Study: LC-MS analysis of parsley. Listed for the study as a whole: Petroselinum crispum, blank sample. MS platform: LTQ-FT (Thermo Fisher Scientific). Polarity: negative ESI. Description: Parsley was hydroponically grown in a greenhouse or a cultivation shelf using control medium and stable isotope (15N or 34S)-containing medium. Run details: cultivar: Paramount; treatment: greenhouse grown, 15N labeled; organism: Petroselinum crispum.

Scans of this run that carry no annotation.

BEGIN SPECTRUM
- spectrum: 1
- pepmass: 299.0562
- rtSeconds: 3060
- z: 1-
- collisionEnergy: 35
| m/z | Int. |
| --- | --- |
| 284.0282 | 1000 |
END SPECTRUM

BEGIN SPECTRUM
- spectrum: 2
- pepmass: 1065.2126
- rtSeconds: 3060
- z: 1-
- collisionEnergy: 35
| m/z | Int. |
| --- | --- |
| 1047.4562 | 1000 |
| 889.4083 | 479 |
| 668.9644 | 416 |
| 441.4771 | 407 |
| 909.4414 | 341 |
| 595.3907 | 341 |
| 771.3784 | 265 |
| 822.4578 | 223 |
| 501.4828 | 208 |
| 1021.2478 | 182 |
| 709.5397 | 182 |
| 988.5402 | 157 |
| 611.1365 | 132 |
| 945.7166 | 132 |
END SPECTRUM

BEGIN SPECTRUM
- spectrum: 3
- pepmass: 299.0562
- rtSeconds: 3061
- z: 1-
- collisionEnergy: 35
| m/z | Int. |
| --- | --- |
| 284.0515 | 1000 |
END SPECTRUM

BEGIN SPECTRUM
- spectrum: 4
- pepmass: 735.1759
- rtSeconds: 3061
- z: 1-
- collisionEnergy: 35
| m/z | Int. |
| --- | --- |
| 691.3231 | 1000 |
| 647.1633 | 387 |
| 673.2120 | 230 |
| 690.5983 | 194 |
| 717.3126 | 110 |
| 645.1195 | 73 |
| 559.3612 | 47 |
| 587.2255 | 34 |
| 716.5877 | 29 |
| 675.1785 | 28 |
| 649.1536 | 27 |
| 615.3167 | 25 |
| 712.6794 | 17 |
| 672.5013 | 16 |
END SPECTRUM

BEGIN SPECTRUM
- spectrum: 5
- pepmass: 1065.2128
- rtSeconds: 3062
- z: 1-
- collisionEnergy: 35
| m/z | Int. |
| --- | --- |
| 921.3845 | 1000 |
| 986.5776 | 941 |
| 805.3744 | 941 |
| 595.3005 | 894 |
| 889.4561 | 840 |
| 563.2617 | 751 |
| 753.5250 | 727 |
| 1021.2371 | 613 |
| 1003.5681 | 594 |
| 1047.3568 | 593 |
| 512.1923 | 469 |
| 581.3163 | 405 |
| 709.1196 | 368 |
| 909.1344 | 324 |
END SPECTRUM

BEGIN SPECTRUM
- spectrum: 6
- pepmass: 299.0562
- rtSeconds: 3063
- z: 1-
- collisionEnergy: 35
| m/z | Int. |
| --- | --- |
| 284.0117 | 1000 |
END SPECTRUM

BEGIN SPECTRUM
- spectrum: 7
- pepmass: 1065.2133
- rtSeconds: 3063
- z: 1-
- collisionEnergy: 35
| m/z | Int. |
| --- | --- |
| 1047.0491 | 1000 |
| 431.2795 | 613 |
| 753.3484 | 556 |
| 503.1503 | 534 |
| 1015.4720 | 505 |
| 709.2740 | 476 |
| 1029.2048 | 467 |
| 695.4896 | 422 |
| 1047.7407 | 409 |
| 581.5123 | 401 |
| 595.2205 | 390 |
| 901.6667 | 388 |
| 613.1290 | 384 |
| 591.2063 | 310 |
END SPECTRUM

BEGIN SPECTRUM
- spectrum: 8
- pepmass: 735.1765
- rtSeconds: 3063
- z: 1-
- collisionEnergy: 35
| m/z | Int. |
| --- | --- |
| 691.1390 | 1000 |
| 647.2418 | 351 |
| 673.0413 | 313 |
| 717.3741 | 147 |
| 690.5286 | 145 |
| 645.2174 | 97 |
| 559.4641 | 96 |
| 561.0977 | 49 |
| 586.9955 | 40 |
| 615.1412 | 35 |
| 716.5107 | 33 |
| 649.1255 | 27 |
| 705.3101 | 25 |
| 686.3405 | 23 |
END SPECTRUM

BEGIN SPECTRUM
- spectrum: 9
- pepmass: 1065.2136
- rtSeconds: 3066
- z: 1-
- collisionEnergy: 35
| m/z | Int. |
| --- | --- |
| 474.0907 | 1000 |
| 889.2938 | 564 |
| 510.2074 | 490 |
| 503.1730 | 461 |
| 1034.1807 | 419 |
| 1022.2216 | 363 |
| 904.5515 | 354 |
| 903.8146 | 352 |
| 595.3807 | 333 |
| 473.1620 | 310 |
| 1047.5436 | 290 |
| 1048.5896 | 276 |
| 722.5043 | 244 |
| 979.9819 | 232 |
END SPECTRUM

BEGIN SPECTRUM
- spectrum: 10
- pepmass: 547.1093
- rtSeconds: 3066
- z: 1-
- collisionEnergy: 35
| m/z | Int. |
| --- | --- |
| 270.1290 | 1000 |
| 269.1404 | 888 |
| 528.2836 | 741 |
| 271.1171 | 717 |
| 415.3513 | 440 |
| 427.1447 | 401 |
| 502.3712 | 381 |
| 501.1895 | 363 |
| 524.3611 | 332 |
| 529.3443 | 313 |
| 429.0272 | 286 |
| 443.0070 | 262 |
| 471.0598 | 240 |
| 503.1519 | 224 |
END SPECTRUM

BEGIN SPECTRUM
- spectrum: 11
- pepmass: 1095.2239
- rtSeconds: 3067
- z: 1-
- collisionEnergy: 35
| m/z | Int. |
| --- | --- |
| 919.4037 | 1000 |
| 1051.5498 | 125 |
| 587.1902 | 80 |
| 1077.3398 | 79 |
| 1053.4297 | 75 |
| 629.2780 | 58 |
| 503.3049 | 53 |
| 695.3384 | 52 |
| 605.0239 | 38 |
| 399.2927 | 30 |
| 659.3745 | 28 |
| 459.9966 | 22 |
| 563.3833 | 18 |
| 1035.1199 | 17 |
END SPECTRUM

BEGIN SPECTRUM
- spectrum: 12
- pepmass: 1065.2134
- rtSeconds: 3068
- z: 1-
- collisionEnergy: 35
| m/z | Int. |
| --- | --- |
| 473.2565 | 1000 |
| 474.0385 | 481 |
| 1047.2164 | 407 |
| 1022.3894 | 280 |
| 504.1780 | 261 |
| 924.3326 | 254 |
| 890.1075 | 220 |
| 889.3317 | 184 |
| 1035.3107 | 180 |
| 895.5515 | 180 |
| 829.2407 | 160 |
| 1048.4954 | 153 |
| 840.0480 | 102 |
| 656.4259 | 102 |
END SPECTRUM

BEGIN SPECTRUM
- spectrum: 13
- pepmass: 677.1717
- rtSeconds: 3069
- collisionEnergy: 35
| m/z | Int. |
| --- | --- |
| 633.1465 | 1000 |
| 617.1968 | 513 |
| 635.2358 | 338 |
| 299.1174 | 128 |
| 575.2219 | 46 |
| 659.2890 | 40 |
| 590.9505 | 30 |
| 284.1717 | 17 |
| 645.1215 | 15 |
| 487.1102 | 10 |
END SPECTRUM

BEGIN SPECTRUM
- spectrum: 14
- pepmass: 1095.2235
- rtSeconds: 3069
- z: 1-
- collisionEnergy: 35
| m/z | Int. |
| --- | --- |
| 920.4648 | 1000 |
| 919.4026 | 677 |
| 503.3020 | 169 |
| 1077.2937 | 143 |
| 504.2984 | 104 |
| 1051.2780 | 103 |
| 1052.6376 | 86 |
| 1067.7185 | 86 |
| 587.3411 | 65 |
| 1009.9563 | 57 |
| 675.4585 | 56 |
| 505.4660 | 54 |
| 751.3466 | 50 |
| 1053.3374 | 43 |
END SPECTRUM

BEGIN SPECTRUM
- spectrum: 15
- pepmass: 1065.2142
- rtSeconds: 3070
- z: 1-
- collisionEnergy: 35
| m/z | Int. |
| --- | --- |
| 473.2778 | 1000 |
| 474.3089 | 995 |
| 890.1121 | 506 |
| 1021.8920 | 498 |
| 727.4724 | 474 |
| 931.3195 | 439 |
| 488.4289 | 405 |
| 756.6803 | 392 |
| 754.4479 | 353 |
| 504.4624 | 342 |
| 516.4049 | 322 |
| 889.2327 | 296 |
| 595.4246 | 290 |
| 688.9143 | 274 |
END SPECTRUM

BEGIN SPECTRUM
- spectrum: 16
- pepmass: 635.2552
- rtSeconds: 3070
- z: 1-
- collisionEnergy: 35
| m/z | Int. |
| --- | --- |
| 491.2451 | 1000 |
| 533.2416 | 572 |
| 299.1544 | 130 |
| 573.3654 | 95 |
| 575.2458 | 48 |
| 593.3177 | 35 |
| 284.0450 | 27 |
| 488.2247 | 23 |
| 459.2367 | 14 |
| 473.2348 | 12 |
END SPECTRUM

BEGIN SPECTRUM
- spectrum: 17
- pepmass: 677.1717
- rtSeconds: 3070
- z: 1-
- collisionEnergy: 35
| m/z | Int. |
| --- | --- |
| 633.1650 | 1000 |
| 617.1864 | 414 |
| 635.1232 | 372 |
| 299.2623 | 90 |
| 659.4261 | 73 |
| 284.1042 | 28 |
| 601.3920 | 27 |
| 591.1375 | 22 |
| 575.2057 | 20 |
| 658.2735 | 17 |
| 590.1451 | 15 |
| 644.8008 | 15 |
| 603.3331 | 14 |
| 583.0503 | 13 |
END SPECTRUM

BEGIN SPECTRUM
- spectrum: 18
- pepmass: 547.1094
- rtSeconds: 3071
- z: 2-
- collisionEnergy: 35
| m/z | Int. |
| --- | --- |
| 269.0528 | 1000 |
| 529.2841 | 875 |
| 503.2629 | 858 |
| 270.1006 | 532 |
| 271.2125 | 490 |
| 532.0500 | 446 |
| 501.2558 | 398 |
| 502.4843 | 391 |
| 414.5477 | 331 |
| 409.2416 | 326 |
| 427.3785 | 323 |
| 485.6551 | 312 |
| 285.1627 | 306 |
| 385.0605 | 303 |
END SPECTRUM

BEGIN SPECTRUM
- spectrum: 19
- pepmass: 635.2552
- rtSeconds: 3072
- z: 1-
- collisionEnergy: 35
| m/z | Int. |
| --- | --- |
| 491.2461 | 1000 |
| 533.2427 | 514 |
| 573.3601 | 118 |
| 299.1999 | 94 |
| 593.2234 | 37 |
| 575.1296 | 30 |
| 284.1529 | 19 |
| 488.2487 | 17 |
| 459.2540 | 15 |
| 617.1904 | 14 |
| 473.3516 | 12 |
END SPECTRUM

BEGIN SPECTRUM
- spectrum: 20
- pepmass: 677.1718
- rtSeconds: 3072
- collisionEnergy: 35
| m/z | Int. |
| --- | --- |
| 633.2111 | 1000 |
| 617.3141 | 54 |
| 635.1362 | 37 |
| 299.1739 | 20 |
| 591.1138 | 12 |
END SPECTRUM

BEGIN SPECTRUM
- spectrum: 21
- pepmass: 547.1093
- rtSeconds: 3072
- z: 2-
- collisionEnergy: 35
| m/z | Int. |
| --- | --- |
| 270.0970 | 1000 |
| 269.0397 | 606 |
| 415.2272 | 450 |
| 529.3553 | 300 |
| 414.3969 | 289 |
| 528.1544 | 288 |
| 501.1761 | 281 |
| 502.5397 | 259 |
| 385.2542 | 169 |
| 505.4207 | 162 |
| 487.9478 | 158 |
| 503.3170 | 148 |
| 457.9064 | 136 |
| 403.2635 | 132 |
END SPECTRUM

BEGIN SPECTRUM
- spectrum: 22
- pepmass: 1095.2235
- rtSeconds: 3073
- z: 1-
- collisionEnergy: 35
| m/z | Int. |
| --- | --- |
| 920.4177 | 1000 |
| 921.4055 | 580 |
| 1052.5474 | 275 |
| 1053.5865 | 185 |
| 1054.9236 | 95 |
| 1035.2981 | 86 |
| 981.2479 | 75 |
| 903.6036 | 73 |
| 919.2578 | 70 |
| 958.2466 | 67 |
| 491.0256 | 66 |
| 1079.2172 | 65 |
| 711.6248 | 64 |
| 504.4039 | 60 |
END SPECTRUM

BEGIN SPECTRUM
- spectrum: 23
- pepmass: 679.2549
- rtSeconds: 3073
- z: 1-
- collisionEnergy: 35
| m/z | Int. |
| --- | --- |
| 647.2248 | 1000 |
| 603.4051 | 587 |
| 635.2634 | 214 |
| 646.3975 | 211 |
| 634.3480 | 170 |
| 602.4918 | 87 |
| 661.3627 | 25 |
| 633.3347 | 17 |
| 561.1290 | 16 |
| 585.3350 | 15 |
| 618.3646 | 12 |
| 636.1598 | 12 |
| 619.3904 | 11 |
| 637.2198 | 11 |
END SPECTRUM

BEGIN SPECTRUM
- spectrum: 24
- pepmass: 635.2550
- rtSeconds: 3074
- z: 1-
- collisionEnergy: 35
| m/z | Int. |
| --- | --- |
| 491.2242 | 1000 |
| 533.3163 | 558 |
| 573.2786 | 120 |
| 299.1418 | 94 |
| 575.2593 | 38 |
| 593.2870 | 19 |
| 284.1470 | 14 |
| 489.3186 | 13 |
| 488.2319 | 13 |
| 617.3111 | 11 |
END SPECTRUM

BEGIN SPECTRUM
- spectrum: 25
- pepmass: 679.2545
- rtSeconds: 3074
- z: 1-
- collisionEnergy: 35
| m/z | Int. |
| --- | --- |
| 647.3247 | 1000 |
| 603.3625 | 621 |
| 646.3876 | 187 |
| 635.2205 | 183 |
| 634.2142 | 169 |
| 602.4172 | 75 |
| 633.5351 | 28 |
| 561.3719 | 18 |
| 661.3918 | 15 |
| 619.2314 | 12 |
END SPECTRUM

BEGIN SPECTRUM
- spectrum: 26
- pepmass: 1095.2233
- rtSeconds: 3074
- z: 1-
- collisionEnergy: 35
| m/z | Int. |
| --- | --- |
| 921.4376 | 1000 |
| 920.4275 | 943 |
| 1052.2253 | 358 |
| 947.2421 | 201 |
| 619.6151 | 173 |
| 1053.1394 | 172 |
| 919.5565 | 169 |
| 520.4980 | 161 |
| 1079.1931 | 145 |
| 789.5708 | 144 |
| 1037.5920 | 117 |
| 416.9909 | 90 |
| 630.3018 | 69 |
| 784.9772 | 67 |
END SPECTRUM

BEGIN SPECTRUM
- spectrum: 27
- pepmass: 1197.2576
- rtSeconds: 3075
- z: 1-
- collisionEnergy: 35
| m/z | Int. |
| --- | --- |
| 955.1156 | 1000 |
| 597.3683 | 702 |
| 1035.3130 | 498 |
| 605.3806 | 464 |
| 1167.4679 | 464 |
| 845.7239 | 432 |
| 1178.8752 | 432 |
| 433.2600 | 198 |
| 1179.6871 | 181 |
| 682.6111 | 164 |
END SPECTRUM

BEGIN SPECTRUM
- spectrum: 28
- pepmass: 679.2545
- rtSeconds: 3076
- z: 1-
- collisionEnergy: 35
| m/z | Int. |
| --- | --- |
| 647.2429 | 1000 |
| 603.3304 | 589 |
| 646.3675 | 183 |
| 634.2009 | 180 |
| 635.1713 | 105 |
| 602.4366 | 95 |
| 561.2900 | 13 |
| 661.3288 | 11 |
| 619.3206 | 10 |
END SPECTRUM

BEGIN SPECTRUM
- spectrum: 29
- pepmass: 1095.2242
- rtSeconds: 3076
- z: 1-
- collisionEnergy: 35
| m/z | Int. |
| --- | --- |
| 1053.3138 | 1000 |
| 920.3940 | 621 |
| 921.5413 | 510 |
| 952.8438 | 309 |
| 1078.9595 | 232 |
| 902.5035 | 207 |
| 934.7915 | 143 |
| 1054.5160 | 102 |
| 919.3173 | 96 |
| 1061.2434 | 91 |
| 306.9106 | 82 |
| 1018.2811 | 70 |
| 506.7150 | 70 |
| 897.3979 | 69 |
END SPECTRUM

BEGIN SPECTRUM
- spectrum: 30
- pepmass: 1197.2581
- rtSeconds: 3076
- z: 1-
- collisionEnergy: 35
| m/z | Int. |
| --- | --- |
| 563.3439 | 1000 |
| 679.0841 | 861 |
| 604.9572 | 724 |
| 1137.6716 | 515 |
| 1109.3955 | 406 |
| 1091.3871 | 277 |
| 830.5442 | 220 |
END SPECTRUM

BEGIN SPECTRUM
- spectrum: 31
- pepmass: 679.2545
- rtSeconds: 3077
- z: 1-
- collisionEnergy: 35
| m/z | Int. |
| --- | --- |
| 647.1994 | 1000 |
| 603.2984 | 485 |
| 648.1682 | 391 |
| 604.2574 | 223 |
| 661.2957 | 24 |
| 561.3169 | 18 |
| 635.1562 | 17 |
END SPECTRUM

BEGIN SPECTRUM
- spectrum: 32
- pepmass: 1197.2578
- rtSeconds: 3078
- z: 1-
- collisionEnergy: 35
| m/z | Int. |
| --- | --- |
| 1153.2161 | 1000 |
| 831.3400 | 666 |
| 604.0900 | 554 |
| 1035.1672 | 554 |
| 611.5463 | 515 |
| 605.4654 | 500 |
| 1137.4196 | 366 |
END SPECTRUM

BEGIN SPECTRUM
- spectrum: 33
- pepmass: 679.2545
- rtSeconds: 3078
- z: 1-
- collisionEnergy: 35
| m/z | Int. |
| --- | --- |
| 647.2186 | 1000 |
| 603.3740 | 520 |
| 648.2134 | 441 |
| 604.3159 | 192 |
| 661.3398 | 34 |
| 561.2592 | 17 |
| 662.2692 | 14 |
| 503.3903 | 12 |
END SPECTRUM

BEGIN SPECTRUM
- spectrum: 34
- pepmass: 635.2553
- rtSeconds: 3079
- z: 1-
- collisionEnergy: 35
| m/z | Int. |
| --- | --- |
| 492.3712 | 1000 |
| 534.2825 | 643 |
| 491.3950 | 373 |
| 300.1764 | 155 |
| 533.2573 | 140 |
| 299.1547 | 126 |
| 574.4616 | 107 |
| 594.2016 | 79 |
| 576.3935 | 42 |
| 618.3121 | 38 |
| 284.1213 | 33 |
| 573.8401 | 29 |
| 285.1463 | 29 |
| 575.7692 | 28 |
END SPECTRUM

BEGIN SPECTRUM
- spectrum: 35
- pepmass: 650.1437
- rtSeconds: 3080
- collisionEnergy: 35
| m/z | Int. |
| --- | --- |
| 473.2669 | 1000 |
| 631.2719 | 557 |
| 474.2908 | 287 |
| 617.1204 | 257 |
| 632.2318 | 239 |
| 505.5207 | 151 |
| 589.2218 | 141 |
| 573.2127 | 132 |
| 590.2103 | 125 |
| 487.4516 | 109 |
| 574.4630 | 96 |
| 605.3413 | 94 |
| 607.2982 | 93 |
| 618.4610 | 92 |
END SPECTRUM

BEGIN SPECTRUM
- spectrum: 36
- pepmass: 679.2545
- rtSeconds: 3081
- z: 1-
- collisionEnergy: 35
| m/z | Int. |
| --- | --- |
| 647.1773 | 1000 |
| 603.2937 | 502 |
| 648.2017 | 307 |
| 604.3089 | 179 |
| 661.2598 | 43 |
| 561.2629 | 16 |
| 662.4299 | 14 |
| 649.3912 | 13 |
| 503.2631 | 11 |
| 635.2258 | 11 |
END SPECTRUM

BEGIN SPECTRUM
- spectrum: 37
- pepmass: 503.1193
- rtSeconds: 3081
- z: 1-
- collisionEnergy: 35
| m/z | Int. |
| --- | --- |
| 489.1397 | 1000 |
| 300.1362 | 214 |
| 299.0826 | 170 |
| 488.2950 | 166 |
| 298.1823 | 53 |
| 284.0474 | 34 |
| 490.1664 | 32 |
| 285.1761 | 25 |
| 444.1486 | 16 |
| 283.0311 | 14 |
| 342.1679 | 12 |
END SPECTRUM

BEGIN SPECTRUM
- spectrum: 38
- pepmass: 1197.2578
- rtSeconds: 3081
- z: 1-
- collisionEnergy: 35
| m/z | Int. |
| --- | --- |
| 713.6727 | 1000 |
| 1148.1816 | 642 |
| 1096.3638 | 539 |
| 1180.3187 | 277 |
| 615.1825 | 250 |
| 385.3579 | 232 |
| 970.1682 | 179 |
END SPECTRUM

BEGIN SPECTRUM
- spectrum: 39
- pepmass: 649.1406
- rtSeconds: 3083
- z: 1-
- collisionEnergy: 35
| m/z | Int. |
| --- | --- |
| 473.3004 | 1000 |
| 631.4311 | 508 |
| 632.4293 | 432 |
| 474.4033 | 237 |
| 617.4486 | 216 |
| 589.5689 | 180 |
| 590.4404 | 158 |
| 618.3176 | 154 |
| 608.1376 | 139 |
| 605.4139 | 119 |
| 606.3486 | 108 |
| 607.2654 | 99 |
| 544.2122 | 86 |
| 624.6866 | 76 |
END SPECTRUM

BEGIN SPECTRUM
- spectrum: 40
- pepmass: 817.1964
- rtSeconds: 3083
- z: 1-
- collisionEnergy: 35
| m/z | Int. |
| --- | --- |
| 773.1324 | 1000 |
| 605.2488 | 186 |
| 799.3198 | 100 |
| 784.2669 | 36 |
| 739.5067 | 31 |
| 545.0317 | 24 |
| 285.1910 | 22 |
| 641.3892 | 21 |
| 563.3633 | 19 |
| 653.5399 | 18 |
| 574.3007 | 18 |
| 770.2828 | 17 |
| 337.3609 | 16 |
| 587.3212 | 15 |
END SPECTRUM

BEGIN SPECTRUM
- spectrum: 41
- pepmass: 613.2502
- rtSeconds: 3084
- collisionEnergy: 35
| m/z | Int. |
| --- | --- |
| 507.3333 | 1000 |
| 337.0977 | 827 |
| 275.2322 | 782 |
| 193.0839 | 509 |
| 557.1585 | 417 |
| 355.1874 | 386 |
| 595.3068 | 357 |
| 235.0331 | 183 |
| 377.2681 | 177 |
| 395.2363 | 162 |
| 447.2139 | 89 |
| 569.3733 | 86 |
| 233.2609 | 81 |
| 553.3477 | 76 |
END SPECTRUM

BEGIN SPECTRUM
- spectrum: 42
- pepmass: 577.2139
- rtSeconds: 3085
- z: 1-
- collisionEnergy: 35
| m/z | Int. |
| --- | --- |
| 533.2313 | 1000 |
| 559.2968 | 800 |
| 535.3237 | 354 |
| 517.3632 | 315 |
| 549.3873 | 219 |
| 421.3368 | 186 |
| 531.3213 | 154 |
| 558.4203 | 140 |
| 548.7239 | 92 |
| 419.2037 | 88 |
| 475.1602 | 64 |
| 241.1250 | 54 |
| 445.1929 | 46 |
| 301.2680 | 43 |
END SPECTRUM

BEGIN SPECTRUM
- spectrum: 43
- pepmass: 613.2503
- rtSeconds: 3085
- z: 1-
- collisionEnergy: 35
| m/z | Int. |
| --- | --- |
| 337.2213 | 1000 |
| 275.1848 | 867 |
| 507.1331 | 736 |
| 193.0024 | 594 |
| 377.2489 | 472 |
| 595.2935 | 469 |
| 553.2516 | 254 |
| 395.3542 | 228 |
| 235.1694 | 215 |
| 557.2917 | 205 |
| 491.3901 | 204 |
| 571.3026 | 198 |
| 355.2512 | 197 |
| 257.1055 | 190 |
END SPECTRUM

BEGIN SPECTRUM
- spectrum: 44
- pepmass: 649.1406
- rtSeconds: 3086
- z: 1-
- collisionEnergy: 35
| m/z | Int. |
| --- | --- |
| 473.3788 | 1000 |
| 632.3068 | 555 |
| 631.2908 | 543 |
| 590.1431 | 345 |
| 474.3846 | 286 |
| 588.4168 | 179 |
| 617.1932 | 175 |
| 608.1862 | 160 |
| 606.2137 | 158 |
| 472.2926 | 141 |
| 587.2585 | 128 |
| 618.2930 | 128 |
| 487.4075 | 92 |
| 605.3532 | 88 |
END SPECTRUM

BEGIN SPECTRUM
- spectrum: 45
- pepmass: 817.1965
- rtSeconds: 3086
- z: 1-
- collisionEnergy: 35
| m/z | Int. |
| --- | --- |
| 773.1793 | 1000 |
| 605.2095 | 64 |
| 795.1479 | 41 |
| 641.5651 | 33 |
| 798.2687 | 28 |
| 787.3897 | 27 |
| 563.2553 | 25 |
| 797.1815 | 22 |
| 491.3336 | 22 |
| 799.2405 | 20 |
| 269.0757 | 19 |
| 695.1824 | 18 |
| 697.4835 | 15 |
| 602.4227 | 15 |
END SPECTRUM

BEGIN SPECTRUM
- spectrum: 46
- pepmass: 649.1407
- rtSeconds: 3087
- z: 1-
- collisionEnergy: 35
| m/z | Int. |
| --- | --- |
| 472.3484 | 1000 |
| 631.2741 | 460 |
| 473.4224 | 448 |
| 589.2751 | 442 |
| 607.1805 | 413 |
| 471.3828 | 371 |
| 588.2221 | 330 |
| 630.2252 | 309 |
| 605.2352 | 299 |
| 606.2538 | 196 |
| 617.1535 | 174 |
| 587.2629 | 154 |
| 604.3007 | 135 |
| 586.2653 | 75 |
END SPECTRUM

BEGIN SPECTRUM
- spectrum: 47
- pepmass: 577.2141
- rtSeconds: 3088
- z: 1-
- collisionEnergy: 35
| m/z | Int. |
| --- | --- |
| 533.2999 | 1000 |
| 559.2766 | 926 |
| 535.3281 | 366 |
| 549.3643 | 253 |
| 517.4031 | 250 |
| 421.1998 | 181 |
| 558.4221 | 146 |
| 531.3693 | 130 |
| 541.2825 | 112 |
| 419.2492 | 89 |
| 393.3084 | 80 |
| 355.3584 | 61 |
| 241.0054 | 60 |
| 373.4037 | 56 |
END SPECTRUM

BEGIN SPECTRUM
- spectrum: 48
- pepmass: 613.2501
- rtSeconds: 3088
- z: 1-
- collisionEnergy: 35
| m/z | Int. |
| --- | --- |
| 337.0714 | 1000 |
| 275.2289 | 987 |
| 507.2142 | 798 |
| 193.0730 | 736 |
| 595.2244 | 498 |
| 377.3132 | 442 |
| 235.0383 | 313 |
| 587.1656 | 222 |
| 417.1610 | 203 |
| 395.2875 | 174 |
| 557.2418 | 166 |
| 233.2106 | 158 |
| 355.2318 | 156 |
| 419.2188 | 139 |
END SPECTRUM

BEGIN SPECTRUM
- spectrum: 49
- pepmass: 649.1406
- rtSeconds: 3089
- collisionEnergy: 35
| m/z | Int. |
| --- | --- |
| 472.2986 | 1000 |
| 473.2995 | 571 |
| 589.2894 | 497 |
| 631.3434 | 364 |
| 471.4269 | 327 |
| 607.2000 | 280 |
| 605.2252 | 206 |
| 630.1323 | 205 |
| 588.2383 | 167 |
| 563.0156 | 152 |
| 606.3394 | 142 |
| 617.2462 | 127 |
| 586.4139 | 102 |
| 603.3110 | 87 |
END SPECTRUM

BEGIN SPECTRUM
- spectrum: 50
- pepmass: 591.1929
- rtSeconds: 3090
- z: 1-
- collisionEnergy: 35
| m/z | Int. |
| --- | --- |
| 415.4073 | 1000 |
| 445.2448 | 723 |
| 441.4214 | 484 |
| 547.1924 | 426 |
| 573.2856 | 318 |
| 559.9153 | 201 |
| 549.2921 | 181 |
| 427.2961 | 170 |
| 471.3074 | 155 |
| 529.2877 | 137 |
| 545.2291 | 134 |
| 539.7392 | 122 |
| 273.0622 | 121 |
| 571.3332 | 118 |
END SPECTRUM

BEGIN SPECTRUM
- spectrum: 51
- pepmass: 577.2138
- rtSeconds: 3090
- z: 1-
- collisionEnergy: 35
| m/z | Int. |
| --- | --- |
| 559.2571 | 1000 |
| 533.2538 | 371 |
| 549.3078 | 290 |
| 517.3471 | 273 |
| 535.3218 | 259 |
| 421.2900 | 190 |
| 419.1450 | 111 |
| 531.0743 | 87 |
| 541.3139 | 65 |
| 327.2119 | 55 |
| 355.3289 | 54 |
| 393.2258 | 44 |
| 423.1559 | 42 |
| 547.2702 | 36 |
END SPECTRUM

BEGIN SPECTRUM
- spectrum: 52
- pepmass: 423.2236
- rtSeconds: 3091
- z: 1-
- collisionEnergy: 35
| m/z | Int. |
| --- | --- |
| 291.1992 | 1000 |
| 161.0178 | 116 |
| 405.1520 | 23 |
| 232.9550 | 19 |
| 159.0918 | 18 |
| 142.9812 | 15 |
| 292.9908 | 15 |
| 379.1452 | 11 |
END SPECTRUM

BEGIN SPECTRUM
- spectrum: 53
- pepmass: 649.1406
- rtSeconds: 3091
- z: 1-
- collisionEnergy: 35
| m/z | Int. |
| --- | --- |
| 472.2878 | 1000 |
| 473.3188 | 417 |
| 471.2390 | 294 |
| 589.3343 | 292 |
| 631.4068 | 286 |
| 630.4739 | 266 |
| 605.0616 | 261 |
| 607.2939 | 194 |
| 588.2327 | 182 |
| 606.3080 | 160 |
| 587.3685 | 112 |
| 563.0357 | 78 |
| 533.0001 | 70 |
| 586.5394 | 65 |
END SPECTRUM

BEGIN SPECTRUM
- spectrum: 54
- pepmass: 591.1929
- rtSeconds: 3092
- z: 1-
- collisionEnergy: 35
| m/z | Int. |
| --- | --- |
| 445.3164 | 1000 |
| 415.3088 | 892 |
| 441.2733 | 838 |
| 573.2441 | 530 |
| 529.2151 | 303 |
| 549.3218 | 251 |
| 427.3451 | 123 |
| 547.2333 | 122 |
| 423.2523 | 96 |
| 291.2526 | 86 |
| 582.1535 | 85 |
| 379.2117 | 77 |
| 563.6042 | 72 |
| 303.1837 | 70 |
END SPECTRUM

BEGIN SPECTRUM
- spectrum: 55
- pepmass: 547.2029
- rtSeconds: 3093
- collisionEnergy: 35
| m/z | Int. |
| --- | --- |
| 502.9825 | 1000 |
| 299.0707 | 691 |
| 253.1331 | 451 |
| 241.1936 | 59 |
| 295.1923 | 51 |
| 199.1267 | 44 |
| 325.1110 | 35 |
| 385.0444 | 28 |
| 263.0944 | 16 |
| 487.1458 | 12 |
END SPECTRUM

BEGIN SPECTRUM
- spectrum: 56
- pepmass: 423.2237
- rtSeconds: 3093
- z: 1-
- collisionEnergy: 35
| m/z | Int. |
| --- | --- |
| 291.2242 | 1000 |
| 161.0502 | 160 |
| 233.1566 | 23 |
| 159.0249 | 20 |
| 379.3836 | 14 |
| 405.3618 | 14 |
| 293.0690 | 12 |
| 142.8757 | 12 |
| 124.9270 | 11 |
END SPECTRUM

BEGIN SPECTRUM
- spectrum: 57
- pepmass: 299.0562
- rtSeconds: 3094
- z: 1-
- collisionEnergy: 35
| m/z | Int. |
| --- | --- |
| 284.0609 | 1000 |
END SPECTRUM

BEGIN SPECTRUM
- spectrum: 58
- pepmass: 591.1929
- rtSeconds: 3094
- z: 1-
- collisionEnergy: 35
| m/z | Int. |
| --- | --- |
| 445.2042 | 1000 |
| 415.2992 | 691 |
| 441.2406 | 649 |
| 573.2381 | 317 |
| 547.3353 | 278 |
| 549.4313 | 160 |
| 529.2913 | 134 |
| 531.3686 | 130 |
| 555.3141 | 101 |
| 484.6887 | 91 |
| 559.8063 | 82 |
| 423.2260 | 73 |
| 563.5652 | 52 |
| 427.4533 | 48 |
END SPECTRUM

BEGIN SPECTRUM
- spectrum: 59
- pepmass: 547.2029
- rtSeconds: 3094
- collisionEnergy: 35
| m/z | Int. |
| --- | --- |
| 502.9445 | 1000 |
| 299.0985 | 700 |
| 253.0473 | 446 |
| 199.0913 | 81 |
| 295.1674 | 77 |
| 241.1150 | 76 |
| 325.2252 | 48 |
| 385.1701 | 26 |
| 487.0989 | 26 |
| 427.1863 | 23 |
| 263.1044 | 19 |
| 307.1074 | 14 |
| 341.1844 | 13 |
| 155.0677 | 12 |
END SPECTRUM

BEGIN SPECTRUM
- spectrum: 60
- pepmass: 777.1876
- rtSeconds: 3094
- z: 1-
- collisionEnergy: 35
| m/z | Int. |
| --- | --- |
| 733.1632 | 1000 |
| 732.5519 | 132 |
| 759.2682 | 22 |
| 605.1562 | 12 |
| 730.7977 | 10 |
END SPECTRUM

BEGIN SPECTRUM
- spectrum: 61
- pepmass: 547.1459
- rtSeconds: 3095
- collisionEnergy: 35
| m/z | Int. |
| --- | --- |
| 502.9576 | 1000 |
| 299.0938 | 765 |
| 253.0457 | 608 |
| 241.1006 | 143 |
| 199.1427 | 122 |
| 295.1277 | 87 |
| 325.1591 | 71 |
| 385.1924 | 55 |
| 487.1584 | 33 |
| 263.0297 | 32 |
| 427.0788 | 22 |
| 307.2266 | 18 |
| 529.1443 | 16 |
| 213.2280 | 14 |
END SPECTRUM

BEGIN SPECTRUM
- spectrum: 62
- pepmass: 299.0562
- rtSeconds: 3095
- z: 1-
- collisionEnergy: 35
| m/z | Int. |
| --- | --- |
| 284.0172 | 1000 |
END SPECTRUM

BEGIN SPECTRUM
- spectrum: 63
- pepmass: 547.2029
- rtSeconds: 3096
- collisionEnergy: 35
| m/z | Int. |
| --- | --- |
| 502.9774 | 1000 |
| 299.0876 | 782 |
| 253.1342 | 480 |
| 241.1656 | 142 |
| 199.1488 | 108 |
| 295.1949 | 75 |
| 385.1502 | 65 |
| 325.1941 | 45 |
| 263.1442 | 28 |
| 427.1559 | 23 |
| 487.1673 | 20 |
| 529.1238 | 19 |
| 307.2259 | 17 |
| 511.2887 | 14 |
END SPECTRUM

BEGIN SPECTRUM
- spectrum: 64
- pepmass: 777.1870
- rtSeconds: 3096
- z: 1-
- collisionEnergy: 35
| m/z | Int. |
| --- | --- |
| 733.1785 | 1000 |
| 732.5374 | 101 |
| 759.2996 | 11 |
END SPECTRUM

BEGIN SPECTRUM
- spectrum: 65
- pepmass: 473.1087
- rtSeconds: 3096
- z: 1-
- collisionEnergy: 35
| m/z | Int. |
| --- | --- |
| 269.0500 | 1000 |
| 268.0172 | 178 |
| 413.1198 | 170 |
| 311.0366 | 21 |
| 270.1805 | 13 |
| 323.1257 | 11 |
END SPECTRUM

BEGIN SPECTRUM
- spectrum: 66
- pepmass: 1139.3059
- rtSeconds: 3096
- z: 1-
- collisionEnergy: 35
| m/z | Int. |
| --- | --- |
| 1077.1007 | 1000 |
| 1121.3104 | 915 |
| 858.5613 | 628 |
| 963.4813 | 596 |
| 977.6382 | 432 |
| 556.2552 | 264 |
END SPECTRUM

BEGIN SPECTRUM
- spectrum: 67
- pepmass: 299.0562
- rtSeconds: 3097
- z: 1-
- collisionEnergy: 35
| m/z | Int. |
| --- | --- |
| 284.0649 | 1000 |
END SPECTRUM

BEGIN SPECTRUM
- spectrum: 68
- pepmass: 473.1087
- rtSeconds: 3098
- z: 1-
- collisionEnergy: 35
| m/z | Int. |
| --- | --- |
| 269.0930 | 1000 |
| 268.2877 | 265 |
| 413.0974 | 176 |
| 270.1529 | 21 |
| 311.1442 | 21 |
| 323.0354 | 12 |
END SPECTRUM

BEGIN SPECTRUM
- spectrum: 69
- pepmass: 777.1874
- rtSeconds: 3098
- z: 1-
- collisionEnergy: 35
| m/z | Int. |
| --- | --- |
| 733.1260 | 1000 |
| 759.3989 | 19 |
END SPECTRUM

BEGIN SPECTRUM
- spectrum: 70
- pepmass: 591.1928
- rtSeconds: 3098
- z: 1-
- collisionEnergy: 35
| m/z | Int. |
| --- | --- |
| 416.3436 | 1000 |
| 441.3345 | 549 |
| 442.3223 | 521 |
| 445.5319 | 491 |
| 574.2215 | 385 |
| 446.1895 | 345 |
| 415.3488 | 279 |
| 562.3199 | 242 |
| 569.5745 | 191 |
| 300.3194 | 145 |
| 532.5913 | 140 |
| 550.6524 | 136 |
| 529.3817 | 135 |
| 547.9224 | 123 |
END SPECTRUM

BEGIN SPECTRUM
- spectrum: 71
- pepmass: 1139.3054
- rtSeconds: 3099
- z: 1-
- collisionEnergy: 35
| m/z | Int. |
| --- | --- |
| 1120.4265 | 1000 |
| 977.5206 | 463 |
| 520.4332 | 424 |
| 771.4989 | 406 |
| 976.0768 | 388 |
| 962.3842 | 339 |
| 915.4280 | 332 |
| 1077.6929 | 310 |
| 1047.1047 | 309 |
| 672.2873 | 276 |
| 565.2330 | 187 |
| 1095.2323 | 187 |
| 1017.2468 | 166 |
| 481.4908 | 131 |
END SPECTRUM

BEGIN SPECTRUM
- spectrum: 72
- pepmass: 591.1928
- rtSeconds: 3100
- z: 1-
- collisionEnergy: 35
| m/z | Int. |
| --- | --- |
| 446.1647 | 1000 |
| 415.3663 | 565 |
| 445.1616 | 500 |
| 416.3214 | 496 |
| 442.2924 | 492 |
| 573.9606 | 469 |
| 548.3026 | 220 |
| 441.2123 | 165 |
| 530.2714 | 163 |
| 532.1923 | 153 |
| 468.2311 | 145 |
| 423.3748 | 125 |
| 325.0887 | 93 |
| 511.3398 | 91 |
END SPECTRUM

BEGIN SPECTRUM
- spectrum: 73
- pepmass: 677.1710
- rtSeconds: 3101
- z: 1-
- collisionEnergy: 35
| m/z | Int. |
| --- | --- |
| 634.1655 | 1000 |
| 633.1793 | 168 |
| 592.2863 | 31 |
| 646.0145 | 19 |
| 660.1953 | 17 |
| 487.3427 | 14 |
| 617.5974 | 10 |
| 659.2570 | 10 |
END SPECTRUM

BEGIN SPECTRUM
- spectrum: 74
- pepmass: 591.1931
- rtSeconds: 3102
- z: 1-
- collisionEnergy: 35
| m/z | Int. |
| --- | --- |
| 416.2933 | 1000 |
| 442.2341 | 750 |
| 446.2421 | 651 |
| 574.3279 | 538 |
| 445.1992 | 512 |
| 530.3645 | 433 |
| 548.0282 | 381 |
| 415.2155 | 353 |
| 573.5621 | 350 |
| 532.2960 | 194 |
| 582.2357 | 161 |
| 533.9189 | 116 |
| 423.3919 | 113 |
| 562.1073 | 107 |
END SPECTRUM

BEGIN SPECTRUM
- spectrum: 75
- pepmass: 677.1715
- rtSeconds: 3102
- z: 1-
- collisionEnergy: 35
| m/z | Int. |
| --- | --- |
| 634.1929 | 1000 |
| 633.2049 | 682 |
| 592.2471 | 36 |
| 591.2546 | 30 |
| 659.2439 | 23 |
| 660.3024 | 21 |
| 588.2814 | 16 |
| 617.2792 | 15 |
| 602.4072 | 13 |
| 601.3015 | 12 |
| 645.0341 | 12 |
| 646.1751 | 11 |
END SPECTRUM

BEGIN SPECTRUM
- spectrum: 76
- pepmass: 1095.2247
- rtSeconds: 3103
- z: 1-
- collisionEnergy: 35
| m/z | Int. |
| --- | --- |
| 919.4170 | 1000 |
| 918.2682 | 214 |
| 1076.5426 | 214 |
| 1035.5961 | 204 |
| 1032.3704 | 194 |
| 573.5527 | 147 |
| 618.8479 | 134 |
| 781.2037 | 125 |
| 1077.4639 | 125 |
| 957.5038 | 111 |
| 587.4260 | 110 |
| 1051.8005 | 95 |
| 463.2944 | 85 |
| 758.1709 | 84 |
END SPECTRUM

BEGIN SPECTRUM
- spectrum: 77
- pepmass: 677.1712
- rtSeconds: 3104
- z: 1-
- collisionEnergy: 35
| m/z | Int. |
| --- | --- |
| 633.1339 | 1000 |
| 591.2097 | 34 |
| 587.2761 | 16 |
| 487.2310 | 15 |
| 601.3669 | 12 |
END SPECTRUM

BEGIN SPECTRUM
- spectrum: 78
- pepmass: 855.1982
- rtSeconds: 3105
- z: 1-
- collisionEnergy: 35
| m/z | Int. |
| --- | --- |
| 810.7378 | 1000 |
| 811.3585 | 736 |
| 836.7922 | 698 |
| 623.0892 | 387 |
| 795.2364 | 340 |
| 651.3912 | 258 |
| 679.5388 | 253 |
| 769.0153 | 252 |
| 825.3687 | 219 |
| 677.0479 | 198 |
| 519.2256 | 195 |
| 735.2823 | 192 |
| 767.3390 | 187 |
| 792.2639 | 165 |
END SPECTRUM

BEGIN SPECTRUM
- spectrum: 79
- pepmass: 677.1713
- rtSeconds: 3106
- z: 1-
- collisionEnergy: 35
| m/z | Int. |
| --- | --- |
| 633.2050 | 1000 |
| 591.2125 | 36 |
| 587.2658 | 24 |
| 487.1913 | 16 |
| 601.2870 | 15 |
| 659.2413 | 12 |
| 617.2467 | 12 |
END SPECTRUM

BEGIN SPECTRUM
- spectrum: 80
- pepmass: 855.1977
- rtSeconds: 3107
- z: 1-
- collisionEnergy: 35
| m/z | Int. |
| --- | --- |
| 811.2488 | 1000 |
| 837.1660 | 553 |
| 623.3779 | 406 |
| 832.9817 | 224 |
| 809.4729 | 213 |
| 808.6172 | 198 |
| 765.5342 | 194 |
| 545.1285 | 171 |
| 810.5635 | 156 |
| 651.2540 | 139 |
| 655.6874 | 139 |
| 417.5087 | 117 |
| 681.3279 | 110 |
| 827.2866 | 104 |
END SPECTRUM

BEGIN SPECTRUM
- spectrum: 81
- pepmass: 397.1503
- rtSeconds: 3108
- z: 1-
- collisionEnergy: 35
| m/z | Int. |
| --- | --- |
| 235.2001 | 1000 |
| 337.3088 | 360 |
| 192.9961 | 303 |
| 353.1772 | 147 |
| 379.1515 | 142 |
| 309.1600 | 116 |
| 382.1756 | 93 |
| 325.1129 | 80 |
| 317.2062 | 70 |
| 297.8812 | 62 |
| 206.8921 | 59 |
| 294.7325 | 55 |
| 151.0733 | 38 |
| 355.3098 | 36 |
END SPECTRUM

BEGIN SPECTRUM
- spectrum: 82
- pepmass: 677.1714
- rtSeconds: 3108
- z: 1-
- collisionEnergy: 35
| m/z | Int. |
| --- | --- |
| 633.1455 | 1000 |
| 587.2499 | 63 |
| 591.3010 | 30 |
| 601.3856 | 19 |
| 659.1393 | 19 |
| 617.1477 | 17 |
| 487.1956 | 15 |
| 645.3569 | 10 |
END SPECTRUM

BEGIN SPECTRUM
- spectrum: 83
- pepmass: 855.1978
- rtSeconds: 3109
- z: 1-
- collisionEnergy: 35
| m/z | Int. |
| --- | --- |
| 811.1613 | 1000 |
| 836.9677 | 508 |
| 679.4346 | 223 |
| 778.9841 | 153 |
| 823.9693 | 143 |
| 693.1555 | 140 |
| 651.2574 | 136 |
| 587.1095 | 121 |
| 793.1291 | 117 |
| 823.1693 | 107 |
| 341.3002 | 106 |
| 547.4814 | 97 |
| 824.9066 | 97 |
| 621.3417 | 92 |
END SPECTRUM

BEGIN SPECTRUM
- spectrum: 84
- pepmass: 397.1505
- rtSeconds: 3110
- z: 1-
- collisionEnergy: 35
| m/z | Int. |
| --- | --- |
| 235.2225 | 1000 |
| 379.1819 | 314 |
| 337.0987 | 201 |
| 382.2422 | 163 |
| 193.0461 | 148 |
| 353.1496 | 71 |
| 335.0867 | 49 |
| 191.1149 | 48 |
| 301.1863 | 42 |
| 323.1808 | 42 |
| 219.1968 | 35 |
| 253.2458 | 33 |
| 277.2225 | 33 |
| 339.3547 | 29 |
END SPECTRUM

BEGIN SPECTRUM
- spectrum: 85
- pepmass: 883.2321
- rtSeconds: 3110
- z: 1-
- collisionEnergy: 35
| m/z | Int. |
| --- | --- |
| 367.1415 | 1000 |
| 838.9244 | 880 |
| 291.1885 | 758 |
| 659.1089 | 434 |
| 865.2563 | 290 |
| 411.0018 | 218 |
| 839.5745 | 168 |
| 707.3235 | 143 |
| 703.1131 | 140 |
| 837.8668 | 138 |
| 821.5164 | 96 |
| 539.2548 | 93 |
| 748.8454 | 86 |
| 797.2184 | 86 |
END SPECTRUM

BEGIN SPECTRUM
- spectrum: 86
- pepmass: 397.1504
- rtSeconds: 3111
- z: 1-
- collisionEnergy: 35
| m/z | Int. |
| --- | --- |
| 235.1746 | 1000 |
| 353.1653 | 398 |
| 337.1422 | 132 |
| 379.3050 | 127 |
| 298.8683 | 86 |
| 224.0224 | 75 |
| 355.9725 | 71 |
| 207.2384 | 67 |
| 309.2344 | 64 |
| 236.8958 | 63 |
| 351.1210 | 53 |
| 291.1857 | 46 |
| 253.2659 | 46 |
| 241.2110 | 43 |
END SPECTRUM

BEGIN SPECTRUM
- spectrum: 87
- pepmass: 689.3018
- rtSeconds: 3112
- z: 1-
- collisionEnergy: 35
| m/z | Int. |
| --- | --- |
| 589.2481 | 1000 |
| 526.4506 | 83 |
| 525.5505 | 35 |
| 647.0914 | 30 |
| 527.3864 | 25 |
| 337.0696 | 25 |
| 629.1638 | 18 |
| 355.0698 | 15 |
| 671.0572 | 15 |
| 480.4636 | 10 |
END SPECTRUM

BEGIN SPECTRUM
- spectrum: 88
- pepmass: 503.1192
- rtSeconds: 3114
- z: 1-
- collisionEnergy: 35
| m/z | Int. |
| --- | --- |
| 489.1359 | 1000 |
| 299.0999 | 300 |
| 300.2067 | 254 |
| 488.1693 | 224 |
| 444.1959 | 141 |
| 298.1208 | 84 |
| 284.0993 | 60 |
| 285.0501 | 49 |
| 443.3521 | 49 |
| 283.2393 | 24 |
| 490.1289 | 19 |
| 342.2495 | 18 |
| 429.1881 | 16 |
| 341.1716 | 16 |
END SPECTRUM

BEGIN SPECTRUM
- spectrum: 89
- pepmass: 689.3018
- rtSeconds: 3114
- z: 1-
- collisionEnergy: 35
| m/z | Int. |
| --- | --- |
| 589.2658 | 1000 |
| 526.4217 | 115 |
| 647.1314 | 33 |
| 337.0977 | 33 |
| 629.2620 | 32 |
| 525.4099 | 28 |
| 527.4332 | 22 |
| 355.1479 | 15 |
| 645.2516 | 15 |
| 508.3675 | 14 |
| 480.4333 | 14 |
| 607.4124 | 14 |
| 671.2809 | 11 |
END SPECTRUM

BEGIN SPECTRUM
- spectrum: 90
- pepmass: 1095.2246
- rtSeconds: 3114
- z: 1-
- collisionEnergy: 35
| m/z | Int. |
| --- | --- |
| 919.1093 | 1000 |
| 1051.5037 | 373 |
| 754.2374 | 206 |
| 1017.2666 | 190 |
| 919.7277 | 162 |
| 679.4402 | 156 |
| 1033.4215 | 143 |
| 813.2732 | 140 |
| 587.1123 | 130 |
| 782.5450 | 127 |
| 1062.2745 | 127 |
| 1050.1797 | 117 |
| 1076.9684 | 106 |
| 1053.3302 | 104 |
END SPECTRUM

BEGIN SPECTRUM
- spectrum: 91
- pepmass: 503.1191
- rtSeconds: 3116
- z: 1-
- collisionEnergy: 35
| m/z | Int. |
| --- | --- |
| 489.2061 | 1000 |
| 299.1642 | 297 |
| 488.4111 | 294 |
| 300.1464 | 281 |
| 444.2152 | 156 |
| 298.1046 | 77 |
| 285.1261 | 66 |
| 284.0685 | 65 |
| 443.1957 | 44 |
| 342.2648 | 26 |
| 313.0416 | 22 |
| 283.2558 | 21 |
| 314.2111 | 16 |
| 341.0075 | 15 |
END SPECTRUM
